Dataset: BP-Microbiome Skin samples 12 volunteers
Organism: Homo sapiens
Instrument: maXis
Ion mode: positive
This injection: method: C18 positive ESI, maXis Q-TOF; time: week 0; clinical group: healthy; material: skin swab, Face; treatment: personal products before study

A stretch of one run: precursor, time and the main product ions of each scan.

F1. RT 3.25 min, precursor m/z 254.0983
m/e	97.097	123.114	135.084	147.117	151.116	171.965	172.092	173.098	194.069	195.098	215.089	237.149	239.149	254.098
norm. int.	538	538	538	538	350	410	999	743	401	410	538	478	359	572

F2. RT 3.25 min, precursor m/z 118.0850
m/e	105.109	116.030	118.085
norm. int.	117	252	999

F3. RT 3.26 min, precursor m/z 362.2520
m/e	156.067	177.094	191.106	232.083	233.194	280.232	287.146	299.188	308.220	321.082	326.067	326.232	327.234	328.249
norm. int.	443	417	410	410	377	377	470	483	999	503	522	503	516	384

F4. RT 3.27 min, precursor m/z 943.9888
m/e	80.946	189.122	441.078	533.864	585.205	603.207	699.177	751.422	812.056	828.916	881.068	885.121	921.831	943.988
norm. int.	288	288	340	424	293	256	256	424	309	251	251	277	282	999

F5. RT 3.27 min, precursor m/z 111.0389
m/e	83.052	86.998	88.024	97.025	99.015	106.033	109.032
norm. int.	674	624	999	774	899	812	762

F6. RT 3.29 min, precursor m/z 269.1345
m/e	85.101	97.068	123.043	124.925	145.097	207.071	209.111	211.205	213.021	229.124	233.156	251.995	267.121	269.135
norm. int.	177	225	171	188	154	177	157	163	194	166	182	166	146	999

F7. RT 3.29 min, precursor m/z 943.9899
m/e	228.054	341.160	370.956	551.045	571.023	661.147	718.857	745.238	780.541	825.314	873.032	925.280	927.749	943.989
norm. int.	250	217	217	259	296	217	240	236	278	213	240	324	259	999

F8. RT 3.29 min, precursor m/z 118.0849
m/e	109.955	118.086
norm. int.	351	999

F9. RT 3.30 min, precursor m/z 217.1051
m/e	129.049	142.062	155.074	158.073	163.038	173.079	177.019	182.994	183.090	183.117	199.091	199.131	207.054	217.104
norm. int.	266	278	233	250	228	333	283	377	250	261	266	383	266	999

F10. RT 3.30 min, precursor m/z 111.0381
m/e	77.999	79.016	87.004	90.945	96.007	97.027	99.012	109.038	111.038
norm. int.	492	371	471	400	350	999	521	492	578

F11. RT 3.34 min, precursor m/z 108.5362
m/e	87.006	89.506	98.512	98.815	99.532
norm. int.	164	378	999	89	348

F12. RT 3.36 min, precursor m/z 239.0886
m/e	83.083	99.048	160.935	172.092	175.963	191.090	193.087	193.983	194.127	198.999	210.075	217.064	219.143	239.089
norm. int.	172	194	81	225	156	190	140	175	122	178	78	112	147	999

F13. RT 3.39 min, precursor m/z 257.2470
m/e	75.057	97.058	111.080	158.992	159.132	165.088	169.971	193.087	197.999	215.083	223.137	225.038	239.154	241.137
norm. int.	825	619	793	619	825	984	809	951	984	999	872	936	920	714

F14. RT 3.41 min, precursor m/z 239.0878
m/e	85.099	147.122	156.135	160.988	175.131	181.119	196.918	217.120	221.184	239.090
norm. int.	127	155	112	131	96	110	96	141	86	999

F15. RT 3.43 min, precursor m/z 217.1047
m/e	111.046	133.100	137.058	149.033	155.069	158.081	158.151	173.083	183.104	183.139	191.098	201.112	210.954	217.105
norm. int.	531	381	375	493	306	368	287	375	287	293	293	537	356	999

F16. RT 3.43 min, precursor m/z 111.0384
m/e	87.003	88.021	96.009	97.027	99.011	99.027	99.883	99.953	99.974	100.993	109.040
norm. int.	517	114	426	988	999	426	125	233	136	102	414

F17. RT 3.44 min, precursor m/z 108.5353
m/e	78.001	87.004	87.054	89.953	90.946	91.947	96.015	97.013	98.103	99.015
norm. int.	490	999	78	656	676	715	666	529	529	705

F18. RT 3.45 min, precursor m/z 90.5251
m/e	87.000	88.023
norm. int.	529	999

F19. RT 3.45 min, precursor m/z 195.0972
m/e	135.045	136.047	154.983	167.091	173.072	177.117	177.146	180.966	195.100
norm. int.	200	305	270	170	285	285	230	175	999

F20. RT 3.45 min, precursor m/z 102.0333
m/e	79.020	84.956	88.024	97.031	100.034
norm. int.	617	78	999	507	460

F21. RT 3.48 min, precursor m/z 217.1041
m/e	105.066	121.099	155.081	158.080	165.087	173.078	173.114	178.066	190.977	191.219	195.040	200.058	212.247	217.105
norm. int.	299	223	326	201	233	391	304	353	206	299	320	217	239	999

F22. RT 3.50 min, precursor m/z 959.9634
m/e	114.062	218.038	296.139	391.216	437.125	522.716	543.804	544.165	751.602	878.279	886.813	926.019	958.001	959.971
norm. int.	325	325	385	283	289	277	295	277	283	325	295	307	379	999

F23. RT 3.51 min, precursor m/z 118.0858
m/e	113.960	118.086
norm. int.	230	999

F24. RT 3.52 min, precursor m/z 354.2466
m/e	103.074	111.080	112.111	129.107	134.999	147.104	235.142	238.158	268.057	270.128	309.169	314.093	352.230	354.249
norm. int.	218	141	158	154	163	216	134	163	169	143	141	152	141	999

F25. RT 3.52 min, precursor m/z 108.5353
m/e	79.017	87.003	96.009	97.025	98.011
norm. int.	548	999	734	858	504

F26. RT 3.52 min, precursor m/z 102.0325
m/e	79.016	79.910	84.963	88.022
norm. int.	861	333	482	999

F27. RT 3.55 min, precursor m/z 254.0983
m/e	87.043	89.061	109.065	113.094	122.134	151.118	172.094	189.039	195.968	213.927	228.156	236.137	236.244	254.099
norm. int.	591	506	359	289	317	310	999	520	281	520	295	302	373	739

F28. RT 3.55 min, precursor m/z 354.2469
m/e	103.073	156.015	177.112	183.029	184.071	230.970	237.094	247.091	267.045	295.059	314.030	314.939	316.741	343.106
norm. int.	933	462	509	547	462	396	434	999	613	424	519	405	603	631

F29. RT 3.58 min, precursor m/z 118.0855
m/e	99.947	118.085
norm. int.	195	999

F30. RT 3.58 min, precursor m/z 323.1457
m/e	97.027	97.099	142.957	155.039	199.030	202.116	248.086	255.943	261.173	280.159	301.866	306.139	313.681	323.143
norm. int.	492	343	476	390	500	382	336	359	328	375	367	382	507	999

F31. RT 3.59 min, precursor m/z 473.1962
m/e	123.087	131.064	207.060	244.128	246.073	254.010	265.042	280.988	299.143	300.162	331.203	345.148	440.941	473.203
norm. int.	168	121	138	126	188	146	146	168	135	210	154	177	143	999

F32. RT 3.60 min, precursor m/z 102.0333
m/e	79.016	83.036	88.023	97.028
norm. int.	450	244	602	999

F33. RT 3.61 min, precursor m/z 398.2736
m/e	85.064	94.027	103.076	129.090	133.086	147.102	173.117	217.146	240.085	254.095	304.791	333.177	381.250	398.274
norm. int.	117	107	191	171	134	201	125	102	111	99	98	107	170	999

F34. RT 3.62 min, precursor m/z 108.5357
m/e	86.002	87.004	97.026
norm. int.	626	775	999

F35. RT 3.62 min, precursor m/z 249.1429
m/e	87.041	124.122	131.076	185.124	190.881	203.157	209.105	240.236	249.144
norm. int.	248	312	382	83	471	388	325	76	999

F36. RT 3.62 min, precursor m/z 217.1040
m/e	109.964	111.040	155.074	156.067	158.081	163.005	173.076	177.973	194.088	194.945	201.115	210.066	211.015	217.104
norm. int.	534	413	586	439	482	319	258	250	517	215	474	112	413	999

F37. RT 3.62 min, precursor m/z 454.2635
m/e	111.044	155.076	173.074	183.136	196.896	217.101	261.136	262.134	365.156	385.017	407.933	437.232	438.249	454.264
norm. int.	266	382	693	270	306	414	999	513	279	382	283	536	261	787

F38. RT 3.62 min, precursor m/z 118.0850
m/e	118.087	118.123
norm. int.	999	159

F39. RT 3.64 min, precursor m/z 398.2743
m/e	103.073	118.080	129.094	145.101	155.046	170.988	173.114	213.064	239.091	247.131	340.071	380.222	380.249	381.281
norm. int.	981	548	460	583	477	513	495	566	999	469	583	460	442	566

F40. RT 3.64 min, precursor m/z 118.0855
m/e	116.960	117.101	118.084	118.104
norm. int.	138	108	999	129

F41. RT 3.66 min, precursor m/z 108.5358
m/e	77.001	98.511	99.530	100.032	104.867
norm. int.	371	999	263	283	124

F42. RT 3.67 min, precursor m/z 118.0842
m/e	83.948	99.949	118.084
norm. int.	202	293	999

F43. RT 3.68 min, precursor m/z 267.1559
m/e	83.085	97.100	103.073	115.073	132.992	153.119	155.137	157.102	158.999	164.144	243.997	248.938	263.094	267.160
norm. int.	566	793	566	536	577	566	525	505	566	587	639	556	587	999

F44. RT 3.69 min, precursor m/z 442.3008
m/e	75.046	87.047	103.077	129.089	133.084	147.108	173.116	209.045	233.138	247.081	255.120	297.197	313.142	442.301
norm. int.	242	166	189	195	160	189	181	157	181	154	175	178	151	999

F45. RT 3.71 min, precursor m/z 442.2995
m/e	76.888	103.074	129.092	133.085	147.101	149.101	181.057	200.919	214.142	235.152	259.156	413.044	425.281	442.300
norm. int.	147	256	196	142	305	154	170	135	149	144	149	154	154	999

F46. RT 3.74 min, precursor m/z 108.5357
m/e	96.005	99.015	100.987
norm. int.	891	999	283

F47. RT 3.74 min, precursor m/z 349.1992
m/e	87.099	125.058	149.099	151.111	215.127	244.914	247.213	262.933	289.100	313.100	313.163	327.149	347.105	349.204
norm. int.	549	558	540	396	513	405	531	396	441	783	450	504	468	999

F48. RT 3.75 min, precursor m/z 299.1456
m/e	107.963	152.112	177.091	193.057	193.162	239.097	239.239	253.997	257.239	264.108	275.256	277.066	283.189	299.148
norm. int.	144	171	133	168	130	434	154	175	175	150	205	185	222	999

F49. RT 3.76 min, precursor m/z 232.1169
m/e	87.043	93.068	107.970	161.999	172.100	173.104	183.047	191.018	201.139	205.026	213.921	217.109
norm. int.	411	330	294	330	999	478	367	375	316	345	242	448

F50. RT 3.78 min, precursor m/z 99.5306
m/e	87.227	88.022	90.531	97.024	99.530
norm. int.	146	961	373	373	999

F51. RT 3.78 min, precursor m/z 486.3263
m/e	103.074	129.090	147.102	148.115	161.114	271.079	323.137	368.079	424.884	430.752	439.110	441.195	469.301	486.325
norm. int.	184	119	175	119	123	125	110	126	125	113	113	138	206	999

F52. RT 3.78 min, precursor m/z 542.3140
m/e	87.045	111.042	133.087	215.103	261.136	262.131	305.151	357.180	486.273	525.291	536.642	539.312	540.781	542.317
norm. int.	149	152	216	138	129	138	158	127	138	290	138	147	145	999

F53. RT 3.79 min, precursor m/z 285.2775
m/e	83.086	97.099	103.075	111.115	121.097	125.094	137.132	195.106	207.154	225.113	227.124	230.897	241.137	269.067
norm. int.	832	736	638	708	972	749	597	597	999	527	514	666	500	708

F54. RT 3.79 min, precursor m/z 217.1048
m/e	109.102	152.021	159.089	160.925	161.056	217.103
norm. int.	482	234	312	354	439	999

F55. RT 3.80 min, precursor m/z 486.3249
m/e	103.074	129.091	140.067	231.907	242.249	250.150	310.057	401.044	431.140	435.140	449.122	484.004	484.292	486.326
norm. int.	330	617	420	308	345	303	303	388	377	319	298	298	473	999

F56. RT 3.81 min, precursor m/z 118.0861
m/e	98.951	111.898	113.958	118.085
norm. int.	212	75	224	999

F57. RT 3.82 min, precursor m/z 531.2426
m/e	103.073	117.088	121.088	129.096	146.097	147.096	151.030	238.864	241.124	325.185	509.999	513.106	519.534	531.243
norm. int.	318	281	286	367	291	302	313	275	405	291	362	318	318	999

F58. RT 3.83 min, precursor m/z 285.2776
m/e	83.086	103.071	135.119	139.109	177.033	195.020	197.138	207.129	235.084	265.087	266.075	267.124	279.105	285.277
norm. int.	457	351	284	284	351	271	370	417	278	271	417	265	450	999

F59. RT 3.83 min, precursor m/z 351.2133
m/e	101.057	173.121	173.174	177.093	183.142	186.995	195.095	221.078	225.856	265.055	285.084	289.089	297.162	300.189
norm. int.	999	670	822	620	721	784	784	594	670	594	632	733	670	632

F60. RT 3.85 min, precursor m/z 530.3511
m/e	89.059	101.071	103.074	156.831	175.091	235.158	269.100	271.165	316.076	404.999	425.356	498.491	519.502	530.353
norm. int.	79	78	88	120	99	78	105	78	82	87	97	82	84	999
